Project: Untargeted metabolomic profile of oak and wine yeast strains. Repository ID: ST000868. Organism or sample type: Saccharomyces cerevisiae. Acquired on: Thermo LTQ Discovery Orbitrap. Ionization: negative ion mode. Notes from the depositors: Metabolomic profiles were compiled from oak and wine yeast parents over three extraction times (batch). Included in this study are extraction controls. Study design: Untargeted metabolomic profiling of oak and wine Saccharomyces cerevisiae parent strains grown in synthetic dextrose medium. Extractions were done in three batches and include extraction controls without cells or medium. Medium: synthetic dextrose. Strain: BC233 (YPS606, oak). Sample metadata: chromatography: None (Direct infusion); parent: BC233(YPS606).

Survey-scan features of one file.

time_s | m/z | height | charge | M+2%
6 | 289.033 | 7.1e4 | - | -
6 | 677.499 | 4.0e4 | - | -
6 | 129.093 | 3.9e4 | - | -
7 | 265.148 | 4.1e5 | - | -
7 | 404.045 | 1.5e5 | - | -
7 | 272.089 | 9.3e4 | - | -
7 | 571.290 | 6.2e4 | - | -
7 | 205.160 | 4.8e4 | - | -
7 | 138.981 | 4.6e4 | - | -
7 | 485.747 | 4.5e4 | - | -
7 | 338.855 | 3.9e4 | - | -
7 | 254.905 | 3.7e4 | - | -
7 | 323.029 | 3.1e4 | - | -
7 | 126.906 | 2.9e4 | - | -
7 | 216.910 | 2.7e6 | - | -
7 | 279.164 | 5.8e5 | - | -
7 | 336.859 | 3.3e5 | - | -
7 | 218.906 | 2.0e5 | - | -
7 | 254.221 | 1.5e5 | - | -
7 | 132.997 | 7.9e4 | - | -
7 | 276.112 | 7.9e4 | - | -
7 | 411.243 | 5.0e4 | - | -
7 | 680.314 | 4.1e4 | - | -
8 | 96.961 | 1.4e7 | - | -
8 | 271.228 | 2.1e5 | 1 | -
8 | 143.047 | 9.1e4 | - | -
8 | 88.041 | 7.9e4 | - | -
8 | 95.014 | 4.5e4 | - | -
8 | 783.193 | 4.5e4 | - | -
8 | 275.018 | 4.0e4 | - | -
8 | 134.048 | 3.8e4 | - | -
8 | 121.030 | 3.2e4 | - | -
8 | 356.876 | 3.2e4 | - | -
8 | 194.928 | 4.2e6 | - | -
8 | 79.958 | 1.9e6 | - | -
8 | 98.956 | 6.4e5 | - | -
8 | 101.025 | 3.5e5 | - | -
8 | 78.959 | 3.2e5 | - | -
8 | 196.924 | 3.0e5 | - | -
8 | 314.877 | 1.8e5 | - | -
8 | 91.041 | 1.3e5 | - | -
8 | 339.200 | 1.2e5 | - | -
8 | 59.014 | 1.2e5 | - | -
8 | 330.851 | 1.1e5 | - | -
8 | 297.244 | 1.1e5 | - | -
8 | 269.213 | 7.9e4 | - | -
8 | 81.954 | 7.1e4 | - | -
8 | 115.041 | 6.9e4 | - | -
8 | 263.476 | 5.0e4 | - | -
8 | 354.830 | 4.4e4 | - | -
8 | 458.939 | 3.7e4 | - | -
8 | 282.954 | 3.6e4 | - | -
9 | 281.249 | 1.7e6 | 1 | -
9 | 227.202 | 1.4e6 | 1 | -
9 | 253.218 | 1.2e6 | - | -
9 | 352.833 | 3.2e5 | - | -
9 | 89.025 | 2.7e5 | - | -
9 | 259.023 | 2.4e5 | - | -
9 | 199.171 | 2.3e5 | - | -
9 | 299.260 | 2.3e5 | 1 | -
9 | 325.185 | 2.2e5 | - | -
9 | 171.140 | 1.9e5 | - | -
9 | 311.169 | 1.7e5 | 1 | -
9 | 98.965 | 1.3e5 | - | -
9 | 368.808 | 1.1e5 | - | -
9 | 472.782 | 7.3e4 | - | -
9 | 195.927 | 5.3e4 | - | -
9 | 488.756 | 5.0e4 | - | -
9 | 297.153 | 4.9e4 | - | -
9 | 116.072 | 4.7e4 | - | -
9 | 280.986 | 4.4e4 | - | -
9 | 313.239 | 3.7e4 | - | -
9 | 254.079 | 2.8e4 | - | -
9 | 370.805 | 2.8e4 | - | -
9 | 96.961 | 1.5e7 | - | -
9 | 232.884 | 1.5e6 | - | -
9 | 338.989 | 3.3e5 | - | -
9 | 234.879 | 8.5e4 | - | -
9 | 97.960 | 8.0e4 | - | -
9 | 130.088 | 6.7e4 | - | -
9 | 118.051 | 5.6e4 | - | -
9 | 266.959 | 5.4e4 | - | -
9 | 356.990 | 4.9e4 | - | -
9 | 114.056 | 3.0e4 | - | -
10 | 187.025 | 5.1e4 | - | -
10 | 426.025 | 4.8e4 | - | -
10 | 333.056 | 4.6e4 | - | -
10 | 217.909 | 4.0e4 | - | -
10 | 113.025 | 2.6e5 | - | -
10 | 128.036 | 2.3e5 | - | -
10 | 85.030 | 1.1e5 | - | -
10 | 119.035 | 8.9e4 | - | -
10 | 117.037 | 5.6e4 | - | -
10 | 254.959 | 5.0e4 | - | -
10 | 699.473 | 4.4e4 | - | -
10 | 223.029 | 3.2e4 | - | -
11 | 194.937 | 6.7e5 | - | -
11 | 102.057 | 2.4e5 | - | -
11 | 178.964 | 2.4e5 | - | -
11 | 71.014 | 2.0e5 | - | -
11 | 232.893 | 1.9e5 | - | -
11 | 87.009 | 1.0e5 | - | -
11 | 272.056 | 7.4e4 | - | -
11 | 495.044 | 7.2e4 | - | -
11 | 127.052 | 7.0e4 | - | -
11 | 191.020 | 6.9e4 | - | -
11 | 174.947 | 6.7e4 | - | -
11 | 241.012 | 6.5e4 | - | -
11 | 234.883 | 6.3e4 | - | -
11 | 229.012 | 6.2e4 | - | -
11 | 156.927 | 5.8e4 | - | -
11 | 380.072 | 5.6e4 | - | -
11 | 281.970 | 5.4e4 | - | -
11 | 184.986 | 4.9e4 | - | -
11 | 346.056 | 4.5e4 | - | -
11 | 205.036 | 4.0e4 | - | -
11 | 277.024 | 6.1e5 | - | -
11 | 285.010 | 1.1e5 | - | -
11 | 224.948 | 7.8e4 | - | -
11 | 108.997 | 7.5e4 | - | -
11 | 374.816 | 6.2e4 | - | -
11 | 439.077 | 3.6e4 | - | -
11 | 242.177 | 3.0e4 | - | -
12 | 206.938 | 9.3e4 | - | -
12 | 265.996 | 9.2e4 | - | -
12 | 270.840 | 8.3e4 | - | -
12 | 265.012 | 6.6e4 | - | -
12 | 321.064 | 6.6e4 | - | -
12 | 418.957 | 5.0e4 | - | -
12 | 335.080 | 4.9e4 | - | -
12 | 783.199 | 4.6e4 | - | -
12 | 412.772 | 3.0e4 | - | -
12 | 200.174 | 2.8e4 | - | -
12 | 146.046 | 1.3e6 | 1 | -
12 | 306.077 | 3.3e5 | - | -
12 | 277.034 | 2.7e5 | - | -
12 | 131.083 | 2.1e5 | - | -
12 | 254.866 | 2.0e5 | - | -
12 | 434.930 | 1.2e5 | - | -
12 | 314.980 | 1.2e5 | - | -
12 | 141.017 | 9.7e4 | - | -
12 | 303.952 | 9.5e4 | - | -
12 | 376.945 | 6.8e4 | - | -
12 | 118.981 | 6.1e4 | - | -
12 | 215.033 | 5.2e4 | - | -
12 | 363.111 | 4.4e4 | - | -
12 | 309.191 | 4.4e4 | - | -
12 | 439.274 | 4.2e4 | - | -
12 | 326.188 | 4.1e4 | - | -
12 | 287.978 | 4.0e4 | - | -
12 | 260.875 | 3.5e4 | - | -
13 | 145.062 | 8.7e5 | 1 | -
13 | 132.031 | 2.7e5 | - | -
13 | 168.991 | 1.2e5 | - | -
13 | 174.089 | 9.5e4 | - | -
13 | 326.110 | 7.1e4 | - | -
13 | 390.790 | 6.2e4 | - | -
13 | 292.822 | 6.1e4 | - | -
13 | 126.906 | 3.4e4 | - | -
13 | 319.926 | 3.6e4 | - | -
13 | 280.995 | 3.2e4 | - | -
13 | 174.078 | 2.6e4 | - | -
14 | 367.106 | 1.1e6 | 1 | -
14 | 366.109 | 2.8e5 | - | -
14 | 184.002 | 1.3e5 | - | -
14 | 156.991 | 7.4e4 | - | -
14 | 344.033 | 6.7e4 | - | -
14 | 450.903 | 6.2e4 | - | -
14 | 139.008 | 5.5e4 | - | -
14 | 302.968 | 4.0e4 | - | -
14 | 131.036 | 3.4e4 | - | -
14 | 104.036 | 3.0e4 | - | -
14 | 325.126 | 1.9e5 | - | -
14 | 161.046 | 1.3e5 | - | -
14 | 143.035 | 1.1e5 | - | -
14 | 134.917 | 1.1e5 | - | -
14 | 167.044 | 8.6e4 | - | -
14 | 228.920 | 8.3e4 | - | -
14 | 154.063 | 7.9e4 | - | -
14 | 247.063 | 7.8e4 | - | -
14 | 336.962 | 7.3e4 | - | -
14 | 276.848 | 6.6e4 | - | -
14 | 307.085 | 5.4e4 | - | -
14 | 361.008 | 4.0e4 | - | -
14 | 290.870 | 2.5e4 | - | -
15 | 179.057 | 5.4e5 | 1 | -
15 | 76.970 | 4.1e5 | - | -
15 | 359.120 | 2.3e5 | - | -
15 | 168.028 | 1.5e5 | - | -
15 | 283.030 | 8.6e4 | - | -
15 | 153.017 | 6.5e4 | - | -
15 | 320.988 | 4.0e4 | - | -
15 | 187.042 | 3.4e4 | - | -
15 | 212.946 | 3.3e4 | - | -
15 | 316.302 | 3.0e4 | - | -
15 | 162.894 | 2.7e4 | - | -
15 | 66.085 | 2.2e4 | - | -
15 | 680.259 | 5.1e4 | - | -
15 | 216.124 | 4.4e4 | - | -
15 | 129.093 | 2.6e4 | - | -
16 | 183.018 | 4.6e4 | - | -
16 | 314.990 | 2.9e4 | - | -
17 | 485.751 | 4.5e4 | - | -
18 | 240.881 | 4.3e4 | - | -
18 | 290.842 | 4.2e4 | - | -
18 | 356.878 | 3.5e4 | - | -
18 | 251.098 | 4.6e4 | - | -
18 | 252.886 | 4.3e4 | - | -
18 | 195.805 | 3.9e4 | - | -
19 | 270.849 | 4.8e4 | - | -
19 | 205.053 | 4.5e4 | - | -
19 | 299.202 | 3.8e4 | - | -
19 | 317.161 | 2.6e4 | - | -
19 | 281.108 | 7.6e4 | - | -
19 | 316.732 | 4.2e4 | - | -
19 | 211.061 | 4.2e4 | - | -
19 | 112.986 | 2.9e4 | - | -
20 | 138.031 | 4.4e4 | - | -
20 | 127.038 | 2.6e4 | - | -
20 | 220.147 | 4.3e4 | - | -
20 | 147.068 | 4.2e4 | - | -
20 | 87.528 | 2.3e4 | - | -
21 | 104.044 | 3.8e4 | - | -
21 | 699.521 | 3.8e4 | - | -
21 | 157.064 | 1.2e5 | - | -
21 | 198.906 | 6.3e4 | - | -
21 | 150.948 | 3.2e4 | - | -
22 | 173.105 | 1.6e5 | - | -
22 | 276.854 | 1.0e5 | - | -
22 | 318.901 | 4.8e4 | - | -
22 | 230.950 | 4.2e4 | - | -
22 | 304.849 | 3.3e4 | - | -
22 | 228.205 | 2.7e4 | - | -
22 | 358.800 | 5.1e4 | - | -
22 | 196.887 | 2.8e4 | - | -
22 | 132.937 | 2.5e4 | - | -
23 | 178.060 | 2.8e4 | - | -
24 | 94.981 | 1.9e6 | - | -
24 | 264.161 | 4.0e4 | - | -
24 | 220.888 | 5.9e5 | - | -
24 | 115.017 | 1.0e5 | - | -
24 | 320.844 | 7.1e4 | - | -
24 | 195.087 | 6.9e4 | - | -
24 | 288.875 | 5.3e4 | - | -
24 | 485.773 | 4.7e4 | - | -
24 | 225.008 | 4.6e4 | - | -
24 | 354.832 | 4.4e4 | - | -
24 | 308.928 | 3.7e4 | - | -
24 | 279.164 | 2.7e4 | - | -
25 | 260.880 | 2.6e5 | - | -
25 | 116.960 | 1.8e5 | - | -
25 | 342.826 | 1.7e5 | - | -
25 | 192.994 | 1.6e5 | - | -
25 | 160.950 | 1.6e5 | - | -
25 | 236.862 | 1.6e5 | - | -
25 | 304.870 | 1.2e5 | - | -
25 | 159.007 | 1.1e5 | - | -
25 | 222.886 | 9.7e4 | - | -
25 | 274.868 | 4.1e4 | - | -
25 | 783.197 | 3.4e4 | - | -
26 | 326.852 | 2.2e5 | - | -
26 | 302.927 | 1.4e5 | - | -
26 | 254.875 | 1.4e5 | - | -
26 | 182.932 | 1.4e5 | - | -
26 | 156.945 | 5.1e4 | - | -
26 | 196.963 | 4.3e4 | - | -
26 | 60.994 | 4.1e4 | - | -
26 | 132.937 | 3.1e4 | - | -
26 | 154.916 | 4.3e4 | - | -
26 | 381.232 | 4.2e4 | - | -
26 | 680.237 | 4.1e4 | - | -
26 | 216.125 | 3.0e4 | - | -
28 | 317.161 | 4.0e4 | - | -
28 | 118.942 | 2.6e4 | - | -
29 | 316.207 | 2.7e4 | - | -
30 | 360.839 | 3.4e4 | - | -
30 | 173.958 | 3.1e4 | - | -
30 | 66.085 | 2.5e4 | - | -
31 | 127.038 | 2.6e4 | - | -
32 | 272.901 | 4.4e4 | - | -
32 | 699.525 | 3.7e4 | - | -
32 | 60.993 | 5.8e4 | - | -
33 | 225.008 | 4.3e4 | - | -
33 | 279.164 | 2.9e4 | - | -
33 | 257.240 | 2.2e4 | - | -
33 | 129.093 | 3.9e4 | - | -
33 | 316.684 | 2.5e4 | - | -
34 | 144.976 | 7.6e4 | - | -
34 | 366.844 | 6.3e4 | - | -
34 | 250.907 | 3.4e4 | - | -
34 | 262.878 | 3.2e4 | - | -
34 | 104.044 | 2.9e4 | - | -
34 | 196.887 | 2.2e4 | - | -
34 | 94.981 | 2.3e6 | - | -
34 | 325.185 | 5.0e4 | - | -
34 | 219.067 | 3.7e4 | - | -
34 | 322.883 | 3.5e4 | - | -
34 | 220.147 | 2.9e4 | - | -
35 | 783.192 | 3.6e4 | - | -
35 | 240.871 | 4.0e4 | - | -
35 | 87.528 | 2.4e4 | - | -
36 | 132.937 | 2.5e4 | - | -
37 | 79.958 | 3.6e4 | - | -
37 | 316.776 | 3.1e4 | - | -
37 | 237.871 | 2.5e4 | - | -
38 | 323.190 | 2.5e4 | - | -
38 | 330.864 | 2.4e4 | - | -
39 | 219.067 | 3.0e4 | - | -
39 | 66.085 | 2.5e4 | - | -
39 | 276.854 | 3.2e4 | - | -
40 | 78.967 | 3.3e4 | - | -
40 | 321.211 | 3.1e4 | - | -
40 | 381.232 | 4.2e4 | - | -
41 | 220.981 | 4.6e4 | - | -
41 | 162.894 | 2.9e4 | - | -
42 | 485.772 | 4.7e4 | - | -
